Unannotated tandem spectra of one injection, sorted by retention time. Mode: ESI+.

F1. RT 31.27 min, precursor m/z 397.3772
         m/z       I(rel)
=========================
    100.0712           22
    113.1045           23
    114.0902          100
    119.0819            6
    131.1158           17
    132.1159            6
    291.1928            8
    324.3280           26
    325.3304           12
    337.3634            7
    338.3587            8
    355.3747           15
    356.3756            8
    357.1392           17

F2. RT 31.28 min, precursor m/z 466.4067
         m/z       I(rel)
=========================
     89.0515            8
    101.0578            8
    131.1026            8
    257.2388            5
    283.1638            7
    315.2863          100
    316.2955           12
    317.2931            5
    391.3359            5
    447.3417           11
    449.3863           39
    450.3999            8
    451.3744            8
    464.4242           15

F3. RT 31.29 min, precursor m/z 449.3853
         m/z       I(rel)
=========================
    105.0670           15
    107.0804           12
    117.0946            6
    281.2907            7
    301.2829            6
    375.3220            7
    381.3069           13
    389.3413           10
    399.3217          100
    417.3362           51
    429.3583            7
    433.3428           12
    435.3412           64
    447.3126            9

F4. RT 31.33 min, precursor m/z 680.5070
         m/z       I(rel)
=========================
    117.0922          100
    262.1928           41
    291.2112          100
    297.2730           32
    299.7259           44
    335.1630           56
    349.2564           86
    383.1363           42
    407.3001           78
    439.2079           36
    465.3351           60
    663.4620           67
    664.4534           58
    678.4653           36

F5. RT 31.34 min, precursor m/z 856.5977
         m/z       I(rel)
=========================
    111.1031           70
    115.0698           72
    252.1541           78
    261.1311           73
    284.6954           79
    349.1904           72
    382.1843           69
    475.4239           70
    522.6042          100
    523.5911           81
    546.3804           69
    696.6736           72
    698.5380           70
    715.4570           69

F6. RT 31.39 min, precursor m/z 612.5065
         m/z       I(rel)
=========================
    131.0945           17
    287.2545          100
    288.2580           17
    291.2262           31
    297.2760           39
    321.2294           18
    322.2309           20
    345.2962           32
    355.0630           27
    412.3635           17
    413.3743           17
    415.2465           32
    595.4811           40
    599.4550           16

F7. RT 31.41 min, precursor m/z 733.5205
         m/z       I(rel)
=========================
    133.0837           18
    313.3052           24
    314.3104            8
    319.7609           14
    341.7705           12
    353.2218           11
    357.3312           20
    363.7879            8
    385.8037            9
    612.8788           10
    725.0018           29
    725.5093           27
    725.9974           14
    733.5202          100

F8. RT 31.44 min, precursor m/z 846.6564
         m/z       I(rel)
=========================
    101.0588           13
    133.0801           12
    285.2211           12
    291.2080           12
    328.2457           18
    328.7531           13
    347.2729           19
    368.2801           17
    380.7835           15
    386.7937           13
    460.6539           12
    679.4621           12
    830.6379           17
    846.6585          100

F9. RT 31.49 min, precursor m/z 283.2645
         m/z       I(rel)
=========================
     95.0812           77
     97.0980           70
    115.0475          100
    119.0423           61
    130.0720           51
    267.8628           28
    281.7287           40

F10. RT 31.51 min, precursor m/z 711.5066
         m/z       I(rel)
=========================
    117.0887           19
    133.0842           34
    309.1920           13
    313.3103           32
    341.7721           16
    353.2143           12
    357.3314           30
    363.7900           22
    397.2397           15
    590.8668           16
    702.9913           40
    703.4921           34
    703.9942           12
    711.5032          100

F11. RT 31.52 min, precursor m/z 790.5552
         m/z       I(rel)
=========================
     95.0800           19
    133.0863           15
    282.1850            9
    283.2598            9
    295.6899           21
    317.7134           13
    332.7884           10
    339.3155           33
    361.7208           10
    397.2316           17
    605.5517           78
    782.0374           17
    782.5601           12
    790.5509          100

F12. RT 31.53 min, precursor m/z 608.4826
         m/z       I(rel)
=========================
    309.2779          100
    310.2818           22
    591.4465           13
    592.4492            6
    606.4445            6

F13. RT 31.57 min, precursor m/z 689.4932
         m/z       I(rel)
=========================
    101.0540           82
    133.0848           40
    295.6948           39
    313.3122           47
    341.7724           37
    461.3178           58
    617.4056           44
    635.4185          100
    636.4211           47
    670.5176           39
    681.4866           42
    686.5427           49
    687.5417           96
    689.4893           73

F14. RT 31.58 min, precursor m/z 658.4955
         m/z       I(rel)
=========================
    101.0600           25
    117.0915           89
    291.2218           51
    301.2714           41
    315.2834           37
    349.2589           58
    407.3156           25
    459.2720           39
    465.3507           32
    639.4829           40
    640.4851           30
    643.4565           51
    656.5269          100
    658.4914           82

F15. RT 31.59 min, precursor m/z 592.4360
         m/z       I(rel)
=========================
    117.0885           90
    283.2627           75
    284.2131           59
    291.2130          100
    292.2264           78
    309.1854           63
    327.1994           53
    337.2061           77
    407.2988           57
    493.3286           54
    573.3853           64
    575.4512           60
    577.4387           56
    590.5011           92

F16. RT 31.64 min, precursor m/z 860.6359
         m/z       I(rel)
=========================
    117.0856           18
    297.2806          100
    298.2831           87
    334.1023           15
    375.7406           13
    491.1815           14
    548.4150           14
    674.4781           21
    676.4521           15
    677.4465           23
    690.4791           18
    694.4191           17
    844.6129           19
    845.5747           15

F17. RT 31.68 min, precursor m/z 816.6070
         m/z       I(rel)
=========================
    117.0834            5
    282.2170            4
    297.2789          100
    298.2827           68
    299.2697            7
    341.3167            4
    385.3714            6
    411.2793            5
    417.7344            4
    456.3365            4
    799.5744           16
    800.5836           21
    801.5746           13
    816.6046           62

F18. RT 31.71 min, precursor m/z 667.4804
         m/z       I(rel)
=========================
    117.0882           46
    133.0842           92
    265.1668           35
    283.2600           65
    309.1894           36
    311.2928           47
    313.3088           71
    341.7745           37
    353.2150           28
    357.3356           60
    546.8405           35
    658.9597           73
    659.4641           66
    667.4772          100

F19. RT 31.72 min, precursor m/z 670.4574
         m/z       I(rel)
=========================
    117.0903           22
    133.0842           74
    283.2629           37
    309.1891           14
    311.2934           43
    313.3090           41
    357.3346           26
    658.9648           14
    659.4617           36
    659.9651           20
    667.4712           23
    667.9791           47
    668.6174          100
    670.4568           21

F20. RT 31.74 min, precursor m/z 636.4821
         m/z       I(rel)
=========================
    101.0674            6
    115.0742            8
    117.0902           21
    283.2626           70
    284.2702           10
    291.2128           21
    311.2949          100
    312.3057            8
    336.2582            7
    349.2564           13
    369.3624           10
    407.2942           14
    465.3418           12
    617.4219            8

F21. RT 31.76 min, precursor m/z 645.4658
         m/z       I(rel)
=========================
    101.0579          100
    117.0874           40
    133.0842           85
    265.1642           57
    309.1892           42
    313.3087           75
    314.3155           28
    341.7757           30
    353.2188           37
    357.3359           80
    397.2408           41
    524.8235           29
    636.9502           43
    645.4654           58

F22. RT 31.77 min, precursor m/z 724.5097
         m/z       I(rel)
=========================
    133.0826           27
    309.1890           10
    317.6984           14
    339.3252           20
    353.2188           11
    354.7842           21
    371.2235            9
    383.3545           17
    590.8560           10
    716.0007           36
    716.5048           36
    717.0046           13
    722.5110           16
    724.5144          100

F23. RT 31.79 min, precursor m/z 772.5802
         m/z       I(rel)
=========================
    117.0870            7
    270.7115            4
    297.2777          100
    298.2862           24
    755.5714            6
    756.5555           11
    765.8420           18
    772.5812           73

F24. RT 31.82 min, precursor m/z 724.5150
         m/z       I(rel)
=========================
    117.0893           19
    133.0848           42
    295.6931           18
    297.2756           39
    309.1896           13
    339.3233           22
    376.7958           16
    383.3474           22
    590.8636           11
    711.5345           14
    716.0003           41
    716.4956           41
    716.9931           14
    724.5131          100

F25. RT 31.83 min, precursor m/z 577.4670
         m/z       I(rel)
=========================
    115.0690           29
    129.0954           29
    146.0806           32
    307.2449           44
    309.1688           40
    311.3415           29
    367.3482           67
    371.2285           38
    409.2692           88
    427.3272           41
    428.3428           42
    560.3897           42
    574.4292          100
    575.4163           91

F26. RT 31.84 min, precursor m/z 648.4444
         m/z       I(rel)
=========================
    117.0874           19
    133.0846          100
    265.1656           24
    313.3083           49
    314.3157           18
    353.2164           20
    357.3332           29
    364.2927           14
    397.2416           18
    524.8226           14
    637.4468           34
    645.4637           17
    645.9648           27
    648.4468           27

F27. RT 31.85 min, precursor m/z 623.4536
         m/z       I(rel)
=========================
    101.0594           54
    133.0850           77
    265.1608           49
    309.1901           43
    313.3105           94
    353.2187           22
    357.3330          100
    377.2117           20
    392.2931           45
    397.2457           35
    441.2664           28
    591.3555           21
    614.9427           27
    621.3634           32

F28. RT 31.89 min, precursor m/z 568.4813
         m/z       I(rel)
=========================
    297.2852            5
    301.2734          100
    302.2792           17
    319.2856            5
    359.3180           16
    371.2282            6
    417.3499            5
    551.4478           24
    552.4474           12
    553.4324            6
    566.6123           13

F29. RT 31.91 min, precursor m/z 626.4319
         m/z       I(rel)
=========================
    117.0881           22
    133.0849          100
    309.1888           22
    313.3087           50
    314.3108           24
    353.2130           21
    357.3375           38
    358.3385           20
    377.2123           17
    397.2447           18
    494.2984           15
    503.3152           16
    615.4402           21
    623.9551           19

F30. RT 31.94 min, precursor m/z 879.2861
         m/z       I(rel)
=========================
    116.0507            7
    471.1022           37
    472.1042           22
    473.1004          100
    474.1068           24
    475.0959           10

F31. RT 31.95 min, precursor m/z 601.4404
         m/z       I(rel)
=========================
    117.0918           28
    133.0840          100
    265.1677           24
    309.1901           25
    313.3078           71
    314.3134           22
    353.2147           36
    357.3380           70
    397.2437           24
    480.8024           21
    547.3231           19
    591.3564           19
    592.9254           19
    599.4417           23

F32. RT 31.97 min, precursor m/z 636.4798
         m/z       I(rel)
=========================
    101.0586           13
    115.0745           15
    117.0900          100
    283.2671           67
    291.2168           55
    292.2169           13
    297.2786           66
    311.2975           86
    312.3017           16
    349.2595           62
    407.2964           55
    425.3124           21
    465.3399           28
    523.3785           24

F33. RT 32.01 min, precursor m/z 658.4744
         m/z       I(rel)
=========================
    117.0897           54
    133.0833          100
    265.1641           43
    291.2100           32
    309.1882           53
    329.3058           37
    339.3279           66
    353.2219           50
    383.3486           54
    639.5052           35
    649.9579           43
    650.4545           49
    650.9489           29
    656.5244           96

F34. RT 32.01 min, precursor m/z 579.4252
         m/z       I(rel)
=========================
    111.1148           13
    117.0899           31
    133.0844          100
    265.1634           18
    309.1909           57
    313.3107           57
    327.2014           16
    353.2155           28
    357.3328           37
    397.2390           34
    441.2643           22
    450.2742           21
    459.2804           12
    547.3253           16

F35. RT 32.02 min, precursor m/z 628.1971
         m/z       I(rel)
=========================
    281.0513           10
    285.0120           12
    297.0827           10
    299.0609           25
    300.0642            7
    355.0687           66
    356.0705           23
    357.0713           12
    371.1008          100
    372.1028           31
    373.0963           24
    429.0871           16
    445.1174           20
    446.1193            8

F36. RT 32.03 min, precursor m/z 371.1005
         m/z       I(rel)
=========================
    130.0343            5
    149.0969            9
    162.9111            6
    269.9980            5
    281.1567            6
    311.1198            6
    324.1836            5
    324.3495            6
    337.3032            8
    352.3316            5
    353.3470           12
    355.0674            6
    369.2605           26
    369.4123          100

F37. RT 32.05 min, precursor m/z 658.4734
         m/z       I(rel)
=========================
     97.0974           28
    111.1151           53
    117.0893           57
    133.0866          100
    265.1666           37
    339.3259           56
    353.2185           41
    383.3507           50
    459.2781           27
    524.8233           32
    649.9611           70
    650.4585           43
    656.5177           26
    658.4659           80

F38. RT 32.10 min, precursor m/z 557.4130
         m/z       I(rel)
=========================
    117.0894           23
    133.0862          100
    265.1637           22
    309.1900           44
    313.3088           52
    327.2009           18
    353.2223           30
    357.3309           35
    397.2370           25
    441.2822           20
    503.3070           18
    547.3256           33
    554.5495           53
    555.5523           38

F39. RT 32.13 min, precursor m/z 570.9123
         m/z       I(rel)
=========================
     95.0834           30
    105.0637           25
    271.2716           34
    272.2623           26
    301.2756           23
    315.2928           34
    316.2914           34
    371.2283          100
    417.3464           36
    425.3471           29
    435.3668           21
    551.4445           63
    552.4467           50
    568.4725           44

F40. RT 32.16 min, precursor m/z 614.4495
         m/z       I(rel)
=========================
     97.0967           36
    117.0880           35
    133.0851           47
    265.1656           48
    285.2796           61
    309.1903           66
    329.3018           54
    339.3271           56
    353.2150           36
    383.3460           49
    415.2439           38
    594.4438           70
    595.4614          100
    612.5038           79

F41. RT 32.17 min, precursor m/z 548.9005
         m/z       I(rel)
=========================
    105.0663           25
    106.0619           12
    296.3224           44
    297.2780           63
    298.3454          100
    299.3580           17
    315.2918           14
    413.3408           16
    430.3189           10
    502.3210           11
    530.3923           15
    546.3790           26
    546.4861           30
    546.7088           12

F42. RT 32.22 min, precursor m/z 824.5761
         m/z       I(rel)
=========================
    101.0500           22
    102.0564           19
    130.1640           18
    269.7197           15
    292.7635           16
    306.7496           18
    309.2824           30
    314.2366           18
    339.7453           18
    460.8096           15
    467.3459           24
    623.3952           32
    637.5119           15
    824.5850          100

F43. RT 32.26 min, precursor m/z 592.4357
         m/z       I(rel)
=========================
     95.0812           28
     97.0979           29
    133.0832          100
    265.1664           35
    309.1873           31
    339.3300           55
    353.2173           27
    383.3535           42
    393.2025           27
    397.2445           28
    409.2565           30
    547.3296           31
    583.9162           25
    590.4252           30

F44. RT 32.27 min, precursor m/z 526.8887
         m/z       I(rel)
=========================
    111.1136            9
    117.0847            8
    133.0848            8
    315.2881          100
    316.2865           26
    321.2516           12
    327.2009           19
    373.3221           10
    374.3392           12
    507.4268           15
    523.5955           18
    524.4526           11
    524.5969           36
    525.3748            8

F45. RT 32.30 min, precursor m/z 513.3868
         m/z       I(rel)
=========================
    117.0896           18
    133.0862          100
    265.1618           16
    309.1922           30
    313.3074           33
    327.1992           19
    353.2164           18
    357.3390           33
    384.2374           16
    397.2465           19
    426.2524           20
    459.2845           32
    471.0962           23
    503.3066           43

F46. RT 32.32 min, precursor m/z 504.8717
         m/z       I(rel)
=========================
    108.0460           36
    109.0421           20
    121.0717           17
    126.0552           20
    131.1573           30
    168.0809           19
    297.1809           21
    309.1818           17
    320.3008           16
    361.2984           25
    366.1088           22
    379.3290           23
    428.4308           16
    502.4293          100

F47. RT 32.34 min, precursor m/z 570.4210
         m/z       I(rel)
=========================
     89.0555           30
     95.0845           43
    109.0983           39
    111.1128           55
    133.0846          100
    283.1776           38
    285.2764           35
    309.1834           42
    327.2002           52
    339.3222           89
    371.2297           55
    383.3459           47
    489.4029           42
    547.3284           65

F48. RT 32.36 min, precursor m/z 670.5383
         m/z       I(rel)
=========================
    101.0581           11
    103.0398           12
    283.2709           13
    287.2556           24
    288.2613            6
    301.2764           12
    311.2882            6
    345.3022           16
    403.3317           19
    653.5060           29
    654.5125           13
    655.5024            6
    668.6036           13
    670.5342          100

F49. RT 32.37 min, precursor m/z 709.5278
         m/z       I(rel)
=========================
    115.0780           51
    117.0896           79
    291.2119          100
    292.2248           29
    313.3041           22
    349.2686           34
    407.2990           74
    408.2879           22
    414.2908           23
    465.3359           69
    523.3627           37
    598.4495           23
    706.5151           29
    707.4755           29

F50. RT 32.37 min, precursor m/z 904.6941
         m/z       I(rel)
=========================
    118.0875           86
    330.7467           92
    341.9995           82
    350.2554           76
    366.7525           88
    378.2937           94
    415.1568           84
    451.4376           76
    463.8286          100
    598.4162          100
    633.4902           76
    845.4133           82
    867.5146           96
    889.6412           88

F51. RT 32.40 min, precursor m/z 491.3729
         m/z       I(rel)
=========================
    117.0872           40
    133.0865          100
    309.1842           40
    313.3092           89
    327.3522           28
    353.2195           37
    357.3281           45
    358.3368           28
    377.2057           90
    415.2641           45
    441.2542           45
    459.2626           65
    476.3091           37
    481.2626           34

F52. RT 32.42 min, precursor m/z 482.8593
         m/z       I(rel)
=========================
    133.0781           50
    137.1055           23
    159.0440           23
    270.3252           23
    283.1751          100
    330.3057           27
    429.4070           22
    439.1167           79
    443.2584           21
    463.4118           30
    465.3878           63
    466.3894           44
    480.4672           60
    481.3202           21

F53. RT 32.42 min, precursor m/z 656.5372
         m/z       I(rel)
=========================
     95.0831            3
    117.0853            5
    268.8558            3
    299.2881            6
    300.2861            3
    313.3024            3
    343.3129            7
    411.2562            6
    459.2714            7
    581.4552            3
    639.4899           17
    640.4982            6
    641.4592            3
    656.5291          100

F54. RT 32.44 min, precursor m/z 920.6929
         m/z       I(rel)
=========================
    117.0852           41
    118.0922           22
    133.0806           21
    135.0790           25
    270.2818           25
    307.1248           19
    372.1021           23
    600.4708           24
    765.0669           22
    789.0202           20
    881.6426           21
    904.6479           23
    905.6680          100
    906.6483           24

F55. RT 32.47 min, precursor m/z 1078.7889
         m/z       I(rel)
=========================
     95.0805           87
    117.0937           93
    302.2729           95
    358.0596           79
    543.2974           95
    733.8271           55
    905.7870           73
    909.6287           70
    925.6338          100
    926.7122           66
    941.6138           68
    964.6685           62
    997.7167           55
   1076.7584           70

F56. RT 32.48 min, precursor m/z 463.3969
         m/z       I(rel)
=========================
    133.0886           16
    263.2194           17
    270.3026           15
    295.2305           14
    297.2846          100
    298.2803           34
    318.0729           17
    352.1657           14
    352.3018           16
    364.0333           15
    383.2128           17
    420.3010           14
    461.3902           56
    463.3979           72

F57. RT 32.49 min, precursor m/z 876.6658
         m/z       I(rel)
=========================
    115.0676           11
    117.0920           11
    133.0813           14
    134.0870           10
    328.7505           15
    441.2736           11
    461.3017           11
    465.3231           11
    471.1036          100
    860.6220           31
    861.6337           82
    862.6513           23
    866.7492           11
    876.6712           22

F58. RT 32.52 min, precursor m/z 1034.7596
         m/z       I(rel)
=========================
     95.0804            2
    109.0967            3
    111.1122            3
    133.0833           10
    134.0830            2
    278.2743            2
    563.3708            2
    871.6428            2
    875.0509            2
    876.6511            2
    897.5648            2
   1017.7216            4
   1018.8430            2
   1034.7477          100

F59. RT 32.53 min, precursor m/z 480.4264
         m/z       I(rel)
=========================
     91.0498           26
     95.0681           15
    107.0875           15
    271.2594           90
    283.1801           30
    284.1942           21
    310.1717           17
    329.3001          100
    330.3038           21
    331.2917           16
    439.1287           96
    441.1232           47
    463.4013           79
    478.4248           32

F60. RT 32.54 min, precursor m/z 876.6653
         m/z       I(rel)
=========================
    133.0843           28
    313.3044           16
    353.2057           10
    357.3369           11
    358.3390           16
    398.2535            9
    441.2719           15
    471.1020           43
    472.1226           10
    473.1034           13
    860.6487          100
    861.6404           71
    862.6481           15
    876.6718           26

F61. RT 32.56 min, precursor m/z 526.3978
         m/z       I(rel)
=========================
     97.1003           26
    111.1129           28
    283.1791           21
    285.2773          100
    286.2767           34
    327.2029           50
    329.3127           35
    507.4286           58
    508.4289           30
    509.4092           25
    523.6024           93
    524.4427           35
    524.6050           64
    526.3971           26

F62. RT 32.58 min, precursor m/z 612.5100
         m/z       I(rel)
=========================
    279.1806            3
    299.2985            4
    301.2702           22
    343.3155            4
    371.2278            3
    407.3218            4
    408.3467            3
    415.2505            9
    427.2913            3
    447.3670            5
    595.4762            9
    596.4883            4
    610.4949            6
    612.5010          100

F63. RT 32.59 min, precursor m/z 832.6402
         m/z       I(rel)
=========================
    117.0873            3
    133.0806            3
    309.1928            2
    313.3157            3
    314.3306            1
    357.3356            3
    358.3405            2
    591.3533            2
    592.3666            2
    815.6143           15
    816.6119           25
    817.6226            7
    818.6217            2
    832.6341          100

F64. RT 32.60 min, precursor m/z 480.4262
         m/z       I(rel)
=========================
     97.0976           22
    103.0700           22
    271.2605           56
    285.2740           24
    329.3050          100
    330.3128           16
    331.3058           15
    387.3474           33
    405.3420           16
    439.1395           24
    441.1338           36
    463.3964           78
    464.3976           30
    478.4401           21

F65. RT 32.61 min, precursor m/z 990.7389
         m/z       I(rel)
=========================
     97.0929            5
    109.0997            9
    117.1072            4
    133.0806           20
    177.1037            6
    309.1832            5
    349.2591            4
    366.3939            5
    577.9028            8
    830.7102            5
    837.5886            6
    838.5557            9
    974.7336           14
    990.7346          100

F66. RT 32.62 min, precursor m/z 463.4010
         m/z       I(rel)
=========================
    103.0678           69
    111.1130           37
    271.2513           43
    292.2274           37
    308.2436           41
    314.1227           45
    318.1089           38
    348.2709           37
    424.4376          100
    428.1303           39
    442.1437           34
    445.3514           32
    447.3678           83
    460.3712           35

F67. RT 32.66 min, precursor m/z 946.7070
         m/z       I(rel)
=========================
     96.0878           28
    109.0980           27
    133.0788           40
    334.2480           22
    437.7956           21
    452.3247           22
    548.3341           21
    599.9717           26
    788.5924           24
    832.9397           21
    930.6794          100
    931.6536           51
    932.9068           26
    946.7116           49

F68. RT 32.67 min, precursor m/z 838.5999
         m/z       I(rel)
=========================
    270.7000           14
    271.2204            8
    291.2126           24
    299.7361           10
    301.2370           11
    311.3241            9
    424.3159            9
    425.5217            9
    474.3291           11
    512.3643            8
    558.6035            8
    742.8210            9
    802.0492            9
    838.5958          100

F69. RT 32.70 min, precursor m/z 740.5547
         m/z       I(rel)
=========================
    109.1009            2
    133.0847            2
    171.1394            4
    227.2061            2
    309.2699            3
    313.3138            2
    353.2258            1
    357.3381            1
    415.2448            1
    639.4984            1
    723.5266            2
    727.5599           16
    737.5338            2
    740.5482          100

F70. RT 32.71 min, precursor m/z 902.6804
         m/z       I(rel)
=========================
    115.0743           46
    129.0912           49
    133.0877           80
    134.0888           55
    294.1800           49
    335.7456           51
    367.3505           38
    488.3130           44
    537.4379           39
    575.3587           39
    756.9611           42
    886.6390          100
    887.6505           93
    888.7078           57

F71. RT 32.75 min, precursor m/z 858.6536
         m/z       I(rel)
=========================
     95.0788           31
    103.0309           24
    109.0974           25
    283.1928           23
    320.7407           23
    341.3341           29
    537.1467           25
    589.4434           20
    798.5989           20
    806.6028           18
    813.4760           23
    842.6187           71
    843.6301           34
    858.6439          100

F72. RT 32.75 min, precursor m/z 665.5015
         m/z       I(rel)
=========================
    101.0550            8
    117.0917           32
    283.2840           12
    291.2379            9
    311.2905          100
    312.2939            7
    341.3520           13
    349.2552           20
    350.2621            9
    393.2849           12
    407.3054           38
    465.3320            8
    649.5512           17
    663.4375           11

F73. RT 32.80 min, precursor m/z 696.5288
         m/z       I(rel)
=========================
    171.1408            6
    309.1874            5
    313.3076           12
    357.3348           10
    459.2845           10
    639.5059            5
    683.5283           92
    684.5323            6
    693.4208            4
    694.4260            4
    696.5252          100

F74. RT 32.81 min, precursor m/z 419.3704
         m/z       I(rel)
=========================
    107.0771          100
    111.0633           52
    277.2194           40
    295.2170           55
    305.0731           39
    310.2169           23
    312.3228           50
    314.1103           27
    347.1531           35
    363.7032           17
    367.2154           28
    372.2501           37
    399.8631           16
    419.3641           97

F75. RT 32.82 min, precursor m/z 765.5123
         m/z       I(rel)
=========================
    101.0598            3
    283.1665            2
    291.2141            5
    296.1870            3
    341.3629            3
    369.3833            3
    382.8262            2
    581.3925            3
    669.4312            5
    692.4192            3
    749.4907            2
    762.5661            4
    763.5688            7
    765.5104          100

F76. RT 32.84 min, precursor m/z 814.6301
         m/z       I(rel)
=========================
    109.0997            4
    117.0882            2
    133.0862            9
    353.2195            3
    383.3542            7
    384.3645            2
    397.2368            2
    441.2748            4
    753.5634            2
    797.6065           20
    798.5988           27
    799.6068            9
    800.5958            2
    814.6239          100

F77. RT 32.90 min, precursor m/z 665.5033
         m/z       I(rel)
=========================
    115.0769            4
    117.0887           23
    262.1935            4
    291.2158           29
    341.3378           10
    349.2549           22
    393.2711            5
    407.3063           17
    465.3499            5
    482.3599            6
    523.3727            4
    598.4497            5
    662.4879          100
    663.4991           44

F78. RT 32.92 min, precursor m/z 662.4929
         m/z       I(rel)
=========================
    117.0919            3
    291.2173            3
    349.2613            5
    407.2971            4
    424.3370            1
    465.3405            3
    625.4105            2
    642.5094            2
    659.4921            1
    660.4717            3
    660.9435            2
    662.4893          100

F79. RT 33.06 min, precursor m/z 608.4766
         m/z       I(rel)
=========================
    171.1397            5
    227.1983            7
    269.2785            5
    309.2796            8
    311.2851            5
    312.3013            5
    313.3075           14
    327.1997           10
    357.3345            9
    371.2310           16
    551.4535            6
    595.4788          100
    606.4146            9
    608.4739           42

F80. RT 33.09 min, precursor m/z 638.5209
         m/z       I(rel)
=========================
    283.1734            6
    339.3272           12
    371.2235           18
    372.2378            8
    383.3535           10
    577.4592            6
    621.4943          100
    622.4932           38
    623.5005           11
    638.5204           80

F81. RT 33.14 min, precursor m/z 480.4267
         m/z       I(rel)
=========================
    133.0869            7
    313.3119           13
    357.3338            5
    419.3701            5
    463.3981          100
    464.3997           24
    465.3992            4

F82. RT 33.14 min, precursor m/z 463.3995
         m/z       I(rel)
=========================
    283.1484            6
    283.2581          100
    284.2628           21
    306.2041            4
    427.8578            4
    448.3967            7
    461.3927           13

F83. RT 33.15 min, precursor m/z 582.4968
         m/z       I(rel)
=========================
    275.2528           12
    283.2627            8
    285.2781           56
    286.2725           11
    315.2868          100
    316.2827           23
    321.2599           15
    329.2979           11
    373.3295           23
    431.3803            9
    565.4620           60
    566.4796           13
    580.6320            7
    582.4957           30

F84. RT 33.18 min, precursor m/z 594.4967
         m/z       I(rel)
=========================
     95.0833            4
    283.1693            5
    327.2019           26
    328.2072            5
    339.3239           17
    383.3463           13
    489.4119            5
    577.4648          100
    578.4672           32
    579.4750            7
    594.4939           22

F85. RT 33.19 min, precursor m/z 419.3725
         m/z       I(rel)
=========================
    283.7828           28
    295.2238          100
    296.2323           40
    297.2517           33
    314.0937           38
    333.2232           44
    361.1854           43
    365.2980           43
    366.3043           38
    375.3403           37
    392.3163           40
    403.3234           33
    414.6521           32
    419.3761           95

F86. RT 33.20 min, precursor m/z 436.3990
         m/z       I(rel)
=========================
    107.0668            5
    133.0846           11
    313.3120           10
    419.3729          100
    420.3754           27
    421.3787            5

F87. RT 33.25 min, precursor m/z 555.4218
         m/z       I(rel)
=========================
    299.3488            2
    539.4081            1
    551.6193            2
    552.4434            1
    552.6354           23
    553.6310            6
    555.4245          100

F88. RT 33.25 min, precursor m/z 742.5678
         m/z       I(rel)
=========================
    311.2928          100
    312.2957           30
    725.5403           16
    726.5326            9
    727.5466            6
    742.5657           62

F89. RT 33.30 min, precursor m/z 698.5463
         m/z       I(rel)
=========================
    311.2936          100
    312.2975           31
    681.5108           18
    682.5234           10
    683.5228            5
    698.5410           44

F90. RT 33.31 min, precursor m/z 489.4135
         m/z       I(rel)
=========================
     95.0786           13
    122.0722           22
    310.2860           15
    325.2885           16
    335.1736           16
    388.2090           17
    402.4317           14
    404.3501           18
    432.4395           13
    447.3525           14
    469.3149           16
    473.3741           14
    487.3749          100
    489.4146           13

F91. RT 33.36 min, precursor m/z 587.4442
         m/z       I(rel)
=========================
    101.0658            2
    130.1498            2
    259.2179            2
    287.2821            2
    347.2077            2
    368.3354            2
    379.2990            2
    385.3705            2
    394.7225            2
    435.1208            2
    517.4937            2
    555.3680            2
    585.4867            5
    587.4484          100

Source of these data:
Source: Microbacteriaceae
Acquired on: micrOTOF-Q II
Sample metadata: setting: marine, Antarctica; material: bacterial culture extract; insecticidal activity class: C; extract: ethyl acetate; medium: A1 liquid medium; method: C18 reverse phase, ESI positive, micrOTOF-Q II
Project: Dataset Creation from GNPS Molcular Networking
